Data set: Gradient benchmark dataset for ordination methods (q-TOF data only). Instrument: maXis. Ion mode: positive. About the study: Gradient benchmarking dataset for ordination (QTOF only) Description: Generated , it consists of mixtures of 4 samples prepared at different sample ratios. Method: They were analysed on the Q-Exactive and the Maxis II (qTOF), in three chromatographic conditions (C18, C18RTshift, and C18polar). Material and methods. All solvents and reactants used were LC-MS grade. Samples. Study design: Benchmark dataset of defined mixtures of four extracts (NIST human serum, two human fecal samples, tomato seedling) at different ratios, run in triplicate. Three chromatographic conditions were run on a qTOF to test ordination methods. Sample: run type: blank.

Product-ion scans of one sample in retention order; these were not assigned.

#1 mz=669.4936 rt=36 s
413.9883:6 478.0002:6 520.0085:7 540.0121:17 582.0193:8 602.0239:32 621.9601:8 622.0289:100 623.0369:17 648.9894:6

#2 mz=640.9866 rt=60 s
339.2190:7 351.9596:6 453.9863:6 455.9908:17 517.9976:10 538.0085:6 540.0060:11 582.0228:11 602.0225:100 603.0170:18

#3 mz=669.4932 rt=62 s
160.9816:6 393.9695:6 476.0004:6 476.9944:6 477.9921:6 540.0051:36 602.0212:40 621.9355:8 622.0269:100 623.0269:29

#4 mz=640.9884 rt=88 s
274.9260:7 339.2199:8 455.9857:7 518.0036:14 540.0082:10 582.0204:17 599.9547:6 602.0207:100 603.0133:10 617.9655:6

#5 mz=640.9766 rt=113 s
309.9583:7 393.9856:7 518.0051:12 541.9961:7 582.0186:14 602.0225:100 603.0230:18 619.9567:11 622.0231:8 637.9810:7

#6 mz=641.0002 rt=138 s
339.2218:7 518.0123:9 537.9777:5 542.0248:5 562.0043:7 582.0241:19 602.0225:100 603.0156:13 604.0212:6 637.9666:9

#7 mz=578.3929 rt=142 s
105.0689:22 133.1009:11 147.1159:17 161.1311:15 173.1274:11 255.2112:100 340.2251:21 435.2708:17 560.4004:42 561.3933:14

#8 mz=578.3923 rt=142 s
127.0373:12 147.1180:17 161.1317:33 173.1326:14 255.2102:100 256.2157:15 273.2200:15 435.2755:26 560.3915:54 561.3943:17

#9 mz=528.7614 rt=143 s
114.0867:36 127.0389:40 145.0475:37 145.0989:32 147.1153:36 161.1296:69 255.2094:48 416.3544:100 417.3556:50 519.7748:42

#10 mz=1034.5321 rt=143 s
145.0476:100 161.1328:42 413.2740:41 416.3426:62 416.3646:70 578.3927:52 622.0278:43

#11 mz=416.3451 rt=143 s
161.1304:35 173.1393:8 255.2097:20 256.2152:9 256.8863:8 273.2226:9 339.2169:11 355.2143:8 398.3419:22 416.3481:100

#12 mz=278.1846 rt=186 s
105.0680:34 117.0682:42 178.0769:33 179.0840:36 191.0846:100 203.0852:28 204.0919:37 205.1003:51 218.1083:63 233.1318:57

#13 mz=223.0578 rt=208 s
152.0313:16 178.9601:20 181.9201:15 190.9946:76 192.0029:23 192.9981:22 207.0325:79 209.0095:100 210.0102:19 214.9898:28

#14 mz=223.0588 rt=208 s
133.0126:10 169.0337:16 191.0003:54 192.0016:13 207.0324:70 208.0317:20 209.0114:100 210.0125:24 211.0091:11 214.9840:8

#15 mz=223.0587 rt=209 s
169.0346:21 191.0004:84 192.0016:12 193.0007:9 196.9736:10 207.0318:68 208.0317:11 209.0110:100 210.0112:24 211.0111:8

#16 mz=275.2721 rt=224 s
88.0748:20 102.0903:9 106.0857:20 169.1001:7 186.9341:8 212.2416:8 230.2460:25 256.2647:100 257.2585:14 275.2749:45

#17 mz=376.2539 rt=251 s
208.1413:8 209.1286:32 210.1278:7 218.1308:17 275.1749:11 292.2007:36 293.1831:18 302.1856:25 303.1853:5 376.2573:100

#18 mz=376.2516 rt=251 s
208.1424:24 209.1289:76 218.1275:31 219.1305:10 275.1738:40 292.2007:100 293.1881:71 302.1858:98 303.1908:25 358.2470:13

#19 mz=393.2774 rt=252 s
209.1292:7 275.1765:5 292.2010:11 293.1869:7 302.1866:20 303.1946:3 376.1856:3 376.2584:100 377.2638:24 378.2704:4

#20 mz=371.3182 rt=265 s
95.0843:8 243.9361:7 246.9208:8 247.9295:14 268.2632:100 269.2696:18 288.9323:7 290.9261:7 313.9373:10 355.9499:10

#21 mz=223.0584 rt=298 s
166.9838:10 169.0350:14 190.9981:60 192.0044:14 207.0323:73 208.0307:14 209.0113:100 210.0087:15 211.0069:19 214.9897:9

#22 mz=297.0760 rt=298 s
225.0415:44 248.9869:14 265.0201:25 266.9998:72 267.9983:17 268.9954:17 281.0499:27 283.0305:100 284.0292:28 285.0254:15

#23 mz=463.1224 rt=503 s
207.0296:13 223.0639:49 224.0619:11 225.0427:100 226.0416:16 281.0484:25 285.0135:24 299.0619:88 300.0607:26 301.0580:14

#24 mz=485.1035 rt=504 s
207.0288:42 223.0614:88 224.0580:43 225.0428:100 226.0392:75 227.0424:45 228.0427:46 299.0628:38 301.0631:92 357.0594:33

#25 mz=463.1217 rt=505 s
207.0315:11 223.0630:40 225.0428:100 226.0435:16 281.0502:20 283.0320:9 285.0096:12 299.0609:81 300.0606:19 301.0583:10

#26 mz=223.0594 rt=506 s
118.9391:10 151.0252:9 155.9777:11 169.0338:22 190.9991:37 192.9967:9 207.0329:63 209.0104:100 210.0110:21 214.9867:11

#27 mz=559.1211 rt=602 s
223.0679:66 225.0567:100 227.0400:81 285.0099:76 286.0155:53 287.0154:41 301.0626:72 355.0752:39 356.0585:31 357.0738:86

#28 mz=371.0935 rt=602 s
266.9962:27 267.9943:9 268.9775:31 269.9818:14 281.0518:17 283.0304:21 285.0085:100 286.0113:27 287.0042:13 299.0627:28

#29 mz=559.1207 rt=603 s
223.0626:76 224.0668:53 225.0408:86 225.0666:56 227.0386:82 285.0075:56 287.0058:54 299.0612:60 301.0585:100 357.0669:75

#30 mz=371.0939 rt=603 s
167.0543:11 169.0349:9 266.9980:38 268.9778:32 281.0499:10 283.0308:21 285.0094:100 286.0092:19 299.0604:43 300.0625:10

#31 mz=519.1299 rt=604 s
149.0437:27 167.0554:43 168.0565:11 225.0447:17 239.0949:13 281.0528:15 299.0599:100 300.0635:29 301.0554:12 344.9756:31

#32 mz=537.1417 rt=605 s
223.0631:54 225.0429:71 266.9986:20 285.0094:100 286.0089:22 299.0610:69 300.0634:17 355.0707:80 356.0682:23 357.0675:15

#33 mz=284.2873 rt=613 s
81.0675:30 116.1048:41 202.8571:22 210.8846:51 215.8920:24 222.8634:29 228.8933:100 230.8849:26 233.8986:79 258.8862:27

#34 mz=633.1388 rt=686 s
223.0639:82 285.0099:62 287.0093:52 299.0624:58 300.0618:51 301.0598:78 355.0706:66 356.0677:79 357.0678:100 358.0685:46

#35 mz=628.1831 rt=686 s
223.0632:58 225.0427:39 285.0090:50 299.0616:66 300.0626:18 355.0695:100 356.0708:34 357.0681:16 359.0280:30 371.1017:14

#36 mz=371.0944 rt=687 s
225.0412:10 266.9976:62 268.9790:42 281.0528:13 283.0308:17 285.0085:100 286.0087:28 287.0093:11 299.0609:51 303.0219:9

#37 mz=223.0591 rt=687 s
169.0344:18 171.0138:9 191.0002:100 191.9994:16 193.0010:8 207.0323:70 208.0304:15 209.0103:99 210.0125:20 214.9820:9

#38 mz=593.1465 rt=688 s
167.0545:26 221.0833:19 239.0955:60 266.9995:26 285.0091:100 286.0086:22 299.0608:58 355.0697:59 356.0674:27 418.9944:25

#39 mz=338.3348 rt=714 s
95.0843:66 97.0629:59 97.0994:52 100.0736:52 107.0839:78 109.0997:48 114.0904:53 121.1003:57 135.1154:100 149.1318:49

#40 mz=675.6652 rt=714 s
125.1327:7 135.1147:9 149.1296:8 226.2172:8 254.2482:10 303.3041:21 321.3131:38 322.3197:7 338.3419:100 339.3444:29

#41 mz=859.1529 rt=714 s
135.1257:5 137.0544:6 415.0355:6 859.1656:100

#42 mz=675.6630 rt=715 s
95.0837:7 111.1153:8 114.0900:8 149.1327:10 163.1475:8 303.3028:23 321.3149:35 322.3222:6 338.3407:100 339.3438:31

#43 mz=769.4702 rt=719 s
169.0825:7 184.0730:100 185.0703:12 261.1929:13 311.0395:7 491.2549:47 492.2094:8 492.2598:16 519.2929:24

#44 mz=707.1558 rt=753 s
134.9795:69 224.0599:50 285.0117:62 355.0677:100 357.0678:91 359.0308:50 361.0270:56 495.2597:61 551.3245:62 663.4532:56

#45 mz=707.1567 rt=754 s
223.0624:54 224.0627:33 225.0450:34 225.0618:38 299.0620:59 301.0590:40 355.0693:65 356.0690:62 357.0667:100 361.0227:51

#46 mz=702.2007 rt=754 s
223.0630:48 225.0427:24 285.0093:30 299.0614:56 355.0696:100 356.0705:26 357.0673:18 359.0281:47 371.0999:16 429.0870:17

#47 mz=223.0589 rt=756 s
180.9786:12 190.9997:72 192.0059:12 192.9977:12 196.9770:13 207.0320:44 208.0299:22 209.0101:100 210.0110:24 214.9815:13

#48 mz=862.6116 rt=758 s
252.2679:13 264.2338:10 264.2685:100 265.2746:14 282.2751:16 502.5047:6 503.5016:5 520.5065:38 521.5096:12 844.6370:5

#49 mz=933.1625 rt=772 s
139.0701:26 140.0732:27 184.0730:37 305.9773:100 355.0667:29 529.2937:26

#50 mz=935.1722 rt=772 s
284.8280:8 315.1581:7 462.2538:8 619.2817:13 933.1894:100

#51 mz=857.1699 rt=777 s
283.0211:48 301.0576:36 305.9839:38 355.0650:100 357.0737:54 361.0316:37

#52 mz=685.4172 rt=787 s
181.0860:22 247.1685:17 337.2734:22 355.1749:22 573.4844:100 574.4901:42 575.4941:32

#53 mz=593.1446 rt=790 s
266.9949:8 285.0073:29 287.0065:9 299.0599:12 309.3263:25 310.3106:100 311.3108:19 327.3159:9 327.3435:10 355.0695:16

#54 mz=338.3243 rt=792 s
88.0730:35 95.0832:73 97.0635:40 97.1003:59 100.0746:45 102.0885:48 121.1000:100 137.1283:41 144.1359:38 186.1874:52

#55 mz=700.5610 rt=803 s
184.0754:5 252.2657:9 264.2681:100 265.2708:14 282.2762:12 283.2796:10 444.3371:5 502.5024:6 520.5065:8 521.5116:5

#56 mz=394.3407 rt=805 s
95.0783:4 109.1029:4 134.0971:12 175.1109:4 322.2495:13 323.2578:6 335.1628:5 394.3465:100

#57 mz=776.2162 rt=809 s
223.0646:39 225.0401:16 281.0519:18 285.0070:26 299.0627:49 355.0702:100 356.0677:28 359.0268:34 360.0220:16 371.1017:18

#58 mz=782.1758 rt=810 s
146.9816:13 184.0724:88 223.0613:6 225.0615:6 355.0657:7 357.0678:12 358.0724:9 361.0271:9 373.0830:7 782.1844:100

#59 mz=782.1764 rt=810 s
184.0717:20 223.0655:4 299.0639:5 301.0585:5 355.0663:6 356.0700:8 357.0684:14 358.0669:6 361.0279:7 782.1870:100

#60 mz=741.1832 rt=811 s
149.0430:22 167.0546:32 225.0420:22 239.0943:32 281.0508:27 299.0611:100 300.0637:23 344.9766:18 359.0281:52 415.0356:21

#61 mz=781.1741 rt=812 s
223.0641:47 285.0086:37 299.0611:60 301.0588:38 355.0694:90 356.0698:76 357.0666:100 359.0278:38 360.0276:37 361.0261:48

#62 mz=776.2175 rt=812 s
223.0633:35 225.0431:16 285.0092:26 299.0612:55 355.0690:100 356.0696:34 357.0672:18 359.0280:45 371.1002:24 429.0883:20

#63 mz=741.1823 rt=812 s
149.0440:17 167.0539:32 225.0431:25 239.0945:37 281.0500:22 299.0605:100 300.0607:24 344.9778:16 359.0282:47 415.0358:16

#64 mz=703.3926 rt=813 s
228.1546:7 497.2808:31 645.3555:18 646.3663:10 647.3482:8 671.3828:100 672.3858:39 673.3886:14 689.3992:11 701.4180:10

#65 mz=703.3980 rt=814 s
228.1490:10 441.2247:9 497.2784:17 645.3658:23 671.3813:100 672.3864:51 673.3914:9 685.3953:9 689.3878:9 703.4082:81

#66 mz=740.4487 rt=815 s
167.0553:50 225.0422:28 299.0602:100 300.0625:24 359.0285:56 513.2433:41 569.3026:58 625.3657:68 647.4271:24 681.4280:36

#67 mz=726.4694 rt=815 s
495.2638:13 496.2705:16 513.2414:16 569.3017:38 591.3654:10 625.3660:27 647.4174:14 681.4206:18 685.4313:100 686.4350:36

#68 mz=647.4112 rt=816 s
237.1035:22 264.2621:27 379.2997:22 423.1768:32 479.2335:100 480.2311:44 535.2938:55 536.2935:51 591.3565:43 645.4609:29

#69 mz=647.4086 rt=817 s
367.1088:23 379.2894:18 423.1709:64 424.1746:15 479.2326:100 480.2352:26 535.2977:61 536.3047:22 591.3537:46 592.3646:22

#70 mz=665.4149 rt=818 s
383.1382:19 439.2037:40 479.2417:11 495.2676:100 496.2713:34 535.2960:15 551.3304:52 552.3314:26 607.3871:20 647.4247:12

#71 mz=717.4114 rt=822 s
402.2856:15 497.2776:23 498.2834:12 669.4044:100 670.4113:60 671.4126:16 687.4136:12 702.4003:95 703.4038:39 704.4058:11

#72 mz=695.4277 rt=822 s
453.1800:15 479.2369:44 480.2353:14 509.2477:19 535.2952:100 536.3029:41 591.3568:90 592.3595:46 647.4240:57 648.4208:23

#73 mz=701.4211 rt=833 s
209.0835:3 221.1149:2 460.2807:2 573.4742:2 671.3848:4 699.5367:2 701.4308:100

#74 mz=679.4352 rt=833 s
437.1902:14 493.2501:45 495.2588:26 549.3098:100 550.3173:40 551.3229:26 605.3745:80 606.3698:25 661.4376:36 662.4328:36

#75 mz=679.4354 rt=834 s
493.2513:50 494.2537:14 495.2644:25 549.3157:100 550.3156:32 551.3228:16 605.3758:80 606.3777:30 661.4399:53 662.4434:21

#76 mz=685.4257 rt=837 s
109.1012:35 123.0432:31 169.0266:65 173.1234:40 267.1233:49 311.2655:30 573.4821:100 574.4785:62 575.4970:36 683.5681:31

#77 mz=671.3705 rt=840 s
103.0705:76 175.1112:74 223.0624:76 237.1145:75 285.0196:100 381.1943:70

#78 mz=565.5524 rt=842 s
281.2906:15 282.2803:89 283.2849:19 299.3042:23 309.3200:14 310.2619:8 310.3099:100 311.3061:19 312.3044:5 327.3358:17

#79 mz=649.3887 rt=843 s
369.0891:30 425.1509:57 426.1504:13 481.2147:96 482.2160:34 537.2750:100 538.2779:31 593.3436:24 594.3364:14 647.4220:9

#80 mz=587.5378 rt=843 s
181.0880:19 237.1067:18 421.2255:16 558.0127:100

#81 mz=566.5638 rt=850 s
281.2943:14 282.2791:100 283.2817:20 299.3043:17 300.3058:4 309.3242:13 310.3099:100 311.3125:21 327.3365:11 328.3390:5

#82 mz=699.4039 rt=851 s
119.0824:95 181.0835:82 225.1107:61 381.1885:64 495.2650:60 529.2633:73 573.4841:100

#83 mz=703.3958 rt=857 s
277.0613:6 483.2343:14 631.3156:7 645.3690:13 671.3826:100 672.3891:41 673.3936:11 685.4016:17 700.4127:7 701.4253:34

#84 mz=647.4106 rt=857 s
423.1722:14 424.1794:6 479.2364:49 480.2337:17 535.2965:100 536.3035:42 537.2911:7 591.3608:68 592.3638:36 593.3619:7

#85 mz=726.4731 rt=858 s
495.2649:17 535.2933:19 551.3222:11 552.3234:13 591.3639:37 592.3620:22 647.4242:100 648.4273:49 685.4317:49 686.4525:21

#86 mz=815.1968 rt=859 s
167.0531:31 225.0414:35 239.0944:71 285.0122:52 299.0609:100 300.0611:25 355.0689:94 356.0715:45 359.0263:43 415.0353:27

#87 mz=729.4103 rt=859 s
535.2925:28 536.2949:18 591.3591:54 647.4165:100 648.4241:70 649.4338:32 683.4169:41 684.4203:17 685.4316:64 686.4409:62

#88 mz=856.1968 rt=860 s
223.0619:29 299.0622:48 301.0605:30 355.0675:74 356.0706:65 357.0645:100 358.0697:45 359.0286:35 361.0255:34 373.1007:26

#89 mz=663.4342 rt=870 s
383.1402:10 439.2032:38 440.2025:12 495.2643:100 496.2677:36 551.3262:60 552.3253:21 553.3336:4 607.3873:21 608.3828:10

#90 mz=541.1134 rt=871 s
167.0585:4 256.2629:9 282.0606:4 283.2869:4 284.2949:8 299.0595:9 301.0620:7 311.2979:17 346.9706:6 541.1201:100

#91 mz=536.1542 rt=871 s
149.0449:18 167.0557:30 239.0981:11 281.0524:23 282.2842:16 283.0386:10 299.0610:100 300.0601:28 344.9773:21 415.0385:10

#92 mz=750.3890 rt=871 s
233.1786:3 237.1088:4 493.2529:3 647.4202:3 709.3807:100 710.2192:3 710.2877:3 710.3893:40 711.3803:37 712.3745:11

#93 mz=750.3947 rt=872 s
148.9985:3 435.2013:3 631.4288:3 653.3239:3 703.4052:3 709.2547:5 709.3817:100 710.3809:40 711.3801:41 712.3818:6

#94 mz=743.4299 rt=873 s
153.0560:6 184.0709:6 459.2553:5 574.5074:5 648.4280:6 702.4069:20 703.4061:9 741.4378:9 741.4904:15 743.4389:100

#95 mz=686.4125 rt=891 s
123.0842:100 153.0465:87 191.0666:93 209.1160:92 210.0355:97

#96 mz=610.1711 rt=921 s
167.0524:22 239.0963:61 240.0961:20 285.0106:51 299.0615:67 300.0633:18 355.0703:100 356.0720:45 357.0698:27 418.9980:24

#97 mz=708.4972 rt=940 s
439.2032:24 495.2670:100 496.2661:24 551.3275:90 552.3289:28 553.3345:12 607.3893:78 608.3946:34 663.4548:46 664.4623:20

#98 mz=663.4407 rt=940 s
179.0664:7 384.1575:8 439.2014:44 440.2037:16 495.2655:100 496.2698:43 551.3289:91 552.3342:25 607.3891:29 608.3995:8

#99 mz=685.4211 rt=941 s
685.2394:1 685.4347:100

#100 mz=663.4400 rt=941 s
383.1383:12 439.2034:45 440.2079:8 495.2644:100 496.2661:28 497.2760:6 551.3303:51 552.3314:14 607.3922:25 608.3865:11

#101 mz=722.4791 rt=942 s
439.1995:6 495.2675:34 496.2735:10 551.3248:27 552.3290:12 607.3898:19 608.3921:9 663.4460:11 685.3603:6 685.4344:100

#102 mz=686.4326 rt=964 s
263.1661:1 369.1861:1 686.4389:100

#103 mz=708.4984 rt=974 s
439.1996:15 495.2653:95 496.2705:54 551.3256:100 552.3359:37 607.3893:92 608.3936:41 609.3984:13 663.4536:48 664.4586:20

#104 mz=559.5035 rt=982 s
221.1112:87 293.1354:100 557.4827:90

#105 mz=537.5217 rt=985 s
193.0864:5 256.2614:9 281.2937:17 282.2809:100 283.2811:12 284.2980:5 299.3087:13 300.3116:8 311.2940:10 336.8094:6

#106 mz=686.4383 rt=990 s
237.1184:3 686.4374:100

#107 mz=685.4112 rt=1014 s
137.0561:100 184.9791:77 231.1340:66 321.1700:81
